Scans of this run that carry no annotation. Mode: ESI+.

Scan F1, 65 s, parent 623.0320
strong (>30%): 477.9896 540.0061 558.0167 623.0320
medium (5-30%): 393.9702 413.9777 415.9711 455.9867 475.9931 541.0087

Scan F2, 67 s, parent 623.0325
strong (>30%): 477.9895 540.0057 623.0317
medium (5-30%): 393.9709 413.9754 415.9721 455.9884 475.9935 541.0086 558.0162

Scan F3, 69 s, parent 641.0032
strong (>30%): 602.0249
medium (5-30%): 357.9104 603.0511 640.9966

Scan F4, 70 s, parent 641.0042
strong (>30%): 602.0256
medium (5-30%): 429.9411 518.0063 603.0275

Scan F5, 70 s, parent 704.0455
strong (>30%): 602.0214 644.0106
medium (5-30%): 355.0567 582.0098 645.0099 685.9847

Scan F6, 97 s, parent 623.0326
strong (>30%): 477.9888 540.0060 623.0317
medium (5-30%): 331.9530 393.9701 413.9770 415.9716 455.9877 475.9944 558.0163

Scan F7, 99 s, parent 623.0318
strong (>30%): 477.9884 540.0062 623.0314
medium (5-30%): 393.9701 413.9755 415.9726 455.9869 475.9942 541.0078 558.0161

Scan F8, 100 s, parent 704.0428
strong (>30%): 644.0131
medium (5-30%): 514.8795 520.0178 582.0103 602.0339 603.0251 622.0268 645.0175 685.9760

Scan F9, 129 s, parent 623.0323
strong (>30%): 477.9903 540.0067 623.0328
medium (5-30%): 331.9534 393.9713 413.9780 415.9736 455.9875 475.9941 558.0171

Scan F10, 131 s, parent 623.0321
strong (>30%): 477.9909 540.0059 623.0317
medium (5-30%): 393.9712 413.9764 415.9721 455.9884 475.9930 541.0085 558.0162

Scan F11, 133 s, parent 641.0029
strong (>30%): 602.0234
medium (5-30%): 353.8954

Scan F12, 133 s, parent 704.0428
strong (>30%): 644.0093
medium (5-30%): 602.0287 645.0019
weak (<5%): 477.1586 581.6868 611.9564 644.7643 658.9792

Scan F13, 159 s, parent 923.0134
strong (>30%): 301.0727
medium (5-30%): 302.0764 923.0134
weak (<5%): 303.0730

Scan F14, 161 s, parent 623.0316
strong (>30%): 477.9900 540.0063 623.0318
medium (5-30%): 393.9707 413.9767 415.9723 455.9878 475.9941 541.0091 558.0167

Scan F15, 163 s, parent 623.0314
strong (>30%): 477.9901 540.0065 558.0170 623.0311
medium (5-30%): 393.9713 413.9767 415.9734 455.9878 475.9935 541.0101

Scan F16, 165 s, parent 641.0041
strong (>30%): 602.0249
medium (5-30%): 226.9817 336.1079 455.9822 540.0126 603.0251 637.9592 640.9952

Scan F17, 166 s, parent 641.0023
strong (>30%): 602.0232
medium (5-30%): 468.0095 603.0282
weak (<5%): 455.9877

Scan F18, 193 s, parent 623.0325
strong (>30%): 477.9893 540.0062 558.0162 623.0316
medium (5-30%): 393.9703 413.9767 415.9731 455.9866 475.9939 541.0088

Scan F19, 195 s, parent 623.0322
strong (>30%): 477.9889 540.0067 623.0325
medium (5-30%): 331.9548 393.9711 413.9772 415.9734 455.9882 475.9933 558.0175

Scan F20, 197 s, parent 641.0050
strong (>30%): 602.0204
medium (5-30%): 335.1868 399.9433 443.9162 540.0007 603.0271 641.0138

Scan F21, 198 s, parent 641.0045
strong (>30%): 602.0271
medium (5-30%): 483.8316 497.9897 518.0114 603.0413

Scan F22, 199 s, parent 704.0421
strong (>30%): 644.0096
medium (5-30%): 158.9091 250.9657 283.0759 372.0104 509.1957 602.0333 607.6816 624.3137 645.0151

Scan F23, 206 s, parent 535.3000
strong (>30%): 359.2701
medium (5-30%): 323.2470 324.2511 341.2612 360.2729 535.3043
weak (<5%): 342.2573

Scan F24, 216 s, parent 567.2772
strong (>30%): 391.2454
medium (5-30%): 392.2480 567.2784

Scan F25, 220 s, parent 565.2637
strong (>30%): 389.2296
medium (5-30%): 199.0199 390.2307 565.2601
weak (<5%): 371.2125 391.2354

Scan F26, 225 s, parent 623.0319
strong (>30%): 477.9896 540.0063 558.0167 623.0321
medium (5-30%): 393.9707 413.9771 415.9727 455.9877 475.9944 541.0090

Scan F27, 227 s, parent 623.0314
strong (>30%): 477.9886 540.0056 558.0160 623.0316
medium (5-30%): 331.9532 393.9711 413.9763 415.9729 455.9869 475.9934

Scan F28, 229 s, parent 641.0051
strong (>30%): 602.0233
medium (5-30%): 270.9822 364.9736 522.0971 603.0245 622.0368

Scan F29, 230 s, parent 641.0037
strong (>30%): 602.0237 603.0277
medium (5-30%): 178.0109 310.9994 540.0051 622.0165 637.9719

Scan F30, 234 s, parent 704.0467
strong (>30%): 644.0116
medium (5-30%): 172.1356 283.1480 373.0429 588.1683 602.0166 645.0193
weak (<5%): 576.2683

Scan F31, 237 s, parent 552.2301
strong (>30%): 552.2289
medium (5-30%): 148.0036 335.2395 411.2507 429.2590 500.2497 518.2598 534.2208 536.2615 537.2775

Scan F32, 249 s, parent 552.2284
strong (>30%): 552.2320
weak (<5%): 157.1043 410.1798 411.2503 473.3074 483.2458 500.2538 514.1603 534.2432 536.2515

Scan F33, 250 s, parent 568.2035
strong (>30%): 516.1862 534.1964
medium (5-30%): 201.2298 514.1736 515.1906 517.1936 535.2005 550.1842 552.2036 553.2050

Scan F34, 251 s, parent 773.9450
strong (>30%): 462.2665 480.2773
medium (5-30%): 337.2521 463.2698 464.2681 481.2809 498.2876 499.2913 516.2974
weak (<5%): 338.2562

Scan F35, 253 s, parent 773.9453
strong (>30%): 462.2661 480.2769
medium (5-30%): 337.2523 463.2704 464.2682 481.2805 498.2884 499.2920 516.2986
weak (<5%): 338.2561

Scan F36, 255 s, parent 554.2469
strong (>30%): 554.2465
medium (5-30%): 148.0051 475.3445 484.2525 536.2329
weak (<5%): 500.2097 502.2644 518.2252 519.2249 537.2393

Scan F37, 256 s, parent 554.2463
strong (>30%): 475.3389
medium (5-30%): 476.3401 554.2460
weak (<5%): 418.3370

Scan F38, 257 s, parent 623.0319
strong (>30%): 477.9890 540.0057 558.0162 623.0312
medium (5-30%): 331.9534 393.9695 413.9765 415.9720 455.9874 475.9936

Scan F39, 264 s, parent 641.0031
strong (>30%): 602.0275
medium (5-30%): 279.2179 314.8666 321.1700 325.2082 549.0717 554.2081 589.2642 640.9997

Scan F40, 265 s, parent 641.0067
strong (>30%): 602.0211
medium (5-30%): 137.0143 418.8918 540.0065 582.0051 603.0362 641.0078

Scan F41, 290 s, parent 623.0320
strong (>30%): 477.9883 540.0061 558.0168 623.0318
medium (5-30%): 393.9692 413.9763 415.9737 455.9871 475.9934 541.0103

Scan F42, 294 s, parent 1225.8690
strong (>30%): 355.2625 373.2729 817.5809
medium (5-30%): 356.2661 374.2764 391.2840 799.5703 800.5753 818.5842 819.5872

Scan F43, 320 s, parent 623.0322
strong (>30%): 477.9897 540.0054 558.0167 623.0316
medium (5-30%): 331.9526 393.9705 413.9758 415.9717 455.9871 475.9944

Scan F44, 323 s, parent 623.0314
strong (>30%): 477.9888 540.0062 558.0159 623.0316
medium (5-30%): 393.9706 413.9760 415.9719 455.9879 475.9922 541.0078

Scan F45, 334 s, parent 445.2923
strong (>30%): 445.2916
medium (5-30%): 443.2766
weak (<5%): 119.0801 126.0408 358.2796 405.1512 410.2018 411.1950 427.2148 429.1982

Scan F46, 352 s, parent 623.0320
strong (>30%): 477.9893 540.0052 558.0155 623.0320
medium (5-30%): 393.9711 413.9767 415.9713 455.9891 475.9940 541.0078

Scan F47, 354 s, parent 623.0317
strong (>30%): 477.9883 540.0057 558.0168 623.0318
medium (5-30%): 331.9544 393.9692 413.9768 415.9730 455.9863 475.9945

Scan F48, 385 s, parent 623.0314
strong (>30%): 477.9892 540.0056 558.0164 623.0317
medium (5-30%): 393.9716 413.9765 415.9738 455.9871 475.9917 541.0081

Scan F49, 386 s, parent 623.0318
strong (>30%): 477.9895 540.0060 558.0164 623.0311
medium (5-30%): 331.9529 393.9698 413.9780 415.9739 455.9858 475.9949

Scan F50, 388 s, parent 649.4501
strong (>30%): 649.4495
weak (<5%): 177.1145 270.9095 365.9041

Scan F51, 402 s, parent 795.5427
strong (>30%): 795.5417
medium (5-30%): 184.0735 355.2672 371.2675 729.9377
weak (<5%): 177.1109 540.0156 602.0117 691.9310 711.9259

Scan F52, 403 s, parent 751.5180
strong (>30%): 751.5166
weak (<5%): 129.0545 133.0902 176.0787 184.0733 203.0327 602.0084 729.9468

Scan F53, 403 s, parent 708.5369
strong (>30%): 162.0729 180.0864 184.0742 222.0986 672.4968 690.5233
medium (5-30%): 114.0510 144.0609 383.2078 690.5797

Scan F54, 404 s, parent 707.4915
strong (>30%): 707.4908
weak (<5%): 133.0852 162.0761 177.1165 180.0873 184.0738 187.0739 222.0998 644.0227 690.5219

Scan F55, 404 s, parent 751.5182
strong (>30%): 751.5176
weak (<5%): 184.0711 206.9597 602.0339

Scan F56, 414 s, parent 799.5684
strong (>30%): 184.0732 355.2636
medium (5-30%): 245.1502 337.2458 353.2529 356.2659 371.2602
weak (<5%): 247.1735 743.5212

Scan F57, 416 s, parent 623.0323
strong (>30%): 477.9893 540.0064 558.0170 623.0320
medium (5-30%): 331.9541 393.9705 413.9776 415.9718 455.9893 475.9923

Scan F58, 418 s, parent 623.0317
strong (>30%): 477.9893 540.0064 558.0167 623.0325
medium (5-30%): 331.9539 393.9711 413.9760 415.9716 455.9872 475.9952

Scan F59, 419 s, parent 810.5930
strong (>30%): 184.0738
medium (5-30%): 146.9803 185.0833 810.5837
weak (<5%): 627.5246 628.5396

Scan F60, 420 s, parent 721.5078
strong (>30%): 721.5054
weak (<5%): 99.0498 152.1068 184.0757 197.0858 505.3679 699.4356 719.4658

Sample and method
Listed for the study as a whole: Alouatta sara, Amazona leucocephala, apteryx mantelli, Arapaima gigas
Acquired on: maXis
Order: monotremata
Method: positive ESI, C18, maXis qTOF
Extract: methanol (100%)
Material: gall bladder
Data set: BileAcid - AnimalExtracts 88 positive
